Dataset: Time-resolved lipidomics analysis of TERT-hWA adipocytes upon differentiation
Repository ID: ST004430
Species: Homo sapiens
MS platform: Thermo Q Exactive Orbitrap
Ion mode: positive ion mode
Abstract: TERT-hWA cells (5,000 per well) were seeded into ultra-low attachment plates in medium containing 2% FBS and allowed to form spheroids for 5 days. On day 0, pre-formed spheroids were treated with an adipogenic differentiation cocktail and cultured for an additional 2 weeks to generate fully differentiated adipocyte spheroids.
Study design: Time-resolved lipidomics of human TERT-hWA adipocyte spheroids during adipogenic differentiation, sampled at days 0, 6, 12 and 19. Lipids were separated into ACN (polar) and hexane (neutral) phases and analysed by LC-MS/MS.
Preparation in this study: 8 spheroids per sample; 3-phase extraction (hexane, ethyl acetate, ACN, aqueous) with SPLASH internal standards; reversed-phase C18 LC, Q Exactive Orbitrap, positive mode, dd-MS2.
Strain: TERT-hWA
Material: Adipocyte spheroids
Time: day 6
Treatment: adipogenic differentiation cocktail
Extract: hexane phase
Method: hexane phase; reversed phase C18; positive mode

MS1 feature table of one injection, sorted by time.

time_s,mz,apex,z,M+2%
20,355.2896,8.8e3,-,-
22,278.2693,9.4e3,-,-
27,352.2487,1.0e4,-,-
33,537.1665,1.3e4,-,-
33,320.8684,1.1e4,-,-
33,394.2594,1.1e4,-,-
35,374.2541,9.5e3,-,-
38,258.9078,9.6e3,-,-
46,488.8728,2.7e5,-,-
46,257.1862,2.6e5,-,-
46,556.8608,2.2e5,-,-
46,326.1501,1.9e5,-,-
46,634.8768,1.8e5,-,-
46,624.8479,1.8e5,-,-
46,257.2225,1.7e5,-,-
46,269.2225,1.4e5,-,-
46,457.2778,1.4e5,-,-
46,383.2046,1.4e5,-,-
46,379.2493,1.2e5,-,-
46,478.8442,1.2e5,-,-
46,284.9104,1.2e5,-,-
46,354.8947,1.1e5,-,-
46,412.8538,1.1e5,-,-
46,410.8569,1.0e5,-,-
46,422.8822,1.0e5,-,-
46,342.8689,8.1e4,-,-
46,490.8699,6.7e4,-,-
49,352.8978,2.7e5,-,-
49,294.9392,2.5e5,-,-
49,399.2510,2.5e5,-,-
49,416.2860,2.2e5,-,-
49,566.8893,2.0e5,-,-
49,386.2748,1.5e5,-,-
49,296.1699,1.3e5,-,-
49,460.3116,1.1e5,-,-
49,257.1364,1.1e5,-,-
49,259.1519,1.0e5,-,-
49,504.3381,9.0e4,-,-
49,408.9193,8.1e4,-,-
49,340.9320,5.3e4,-,-
52,326.1801,2.7e5,-,-
52,283.1518,2.5e5,-,-
52,278.2329,2.4e5,-,-
52,370.2438,2.4e5,-,-
52,356.1916,2.0e5,-,-
52,260.1860,2.0e5,-,-
52,252.1808,1.9e5,-,-
52,269.1365,1.7e5,-,-
52,280.2122,1.5e5,-,-
52,288.2172,1.5e5,-,-
52,300.2781,1.3e5,-,-
52,260.1496,9.6e4,-,-
52,295.1526,9.2e4,-,-
52,295.2118,9.1e4,-,-
52,288.1808,7.9e4,-,-
52,312.2179,7.6e4,-,-
52,258.2067,7.4e4,-,-
52,272.9447,7.0e4,-,-
52,276.1806,6.9e4,-,-
52,268.1919,6.5e4,-,-
52,276.2173,6.4e4,-,-
52,324.2020,5.8e4,-,-
52,282.2072,5.3e4,-,-
52,302.1450,3.8e4,-,-
54,278.1602,2.6e5,-,-
54,302.1594,2.2e5,-,-
54,330.1912,1.9e5,-,-
54,293.1962,1.8e5,-,-
54,310.2226,1.7e5,-,-
54,294.1550,1.5e5,-,-
54,346.1843,1.4e5,-,-
54,338.2537,8.8e4,-,-
54,282.2279,8.8e4,-,-
54,327.1790,8.7e4,-,-
54,326.2530,8.6e4,-,-
54,350.2541,8.0e4,-,-
54,272.2223,8.0e4,-,-
54,280.1756,5.8e4,-,-
54,293.1728,5.4e4,-,-
54,306.1912,5.0e4,-,-
57,400.3062,2.0e5,-,-
57,294.2280,1.0e5,-,-
57,290.1964,9.4e4,-,-
57,304.2122,8.2e4,-,-
57,280.2484,6.9e4,-,-
57,292.1757,6.0e4,-,-
57,286.2380,5.3e4,-,-
57,274.1650,4.9e4,-,-
57,286.1649,4.1e4,-,-
57,338.2176,4.0e4,-,-
57,337.2345,3.9e4,-,-
57,352.2335,2.4e4,-,-
60,294.2642,2.7e5,-,-
60,300.2536,2.6e5,-,-
60,376.0604,2.0e5,-,-
60,304.1763,1.6e5,-,-
60,384.3112,1.4e5,-,-
60,558.4220,1.4e5,-,-
60,299.1832,1.3e5,-,-
60,272.1859,1.3e5,-,-
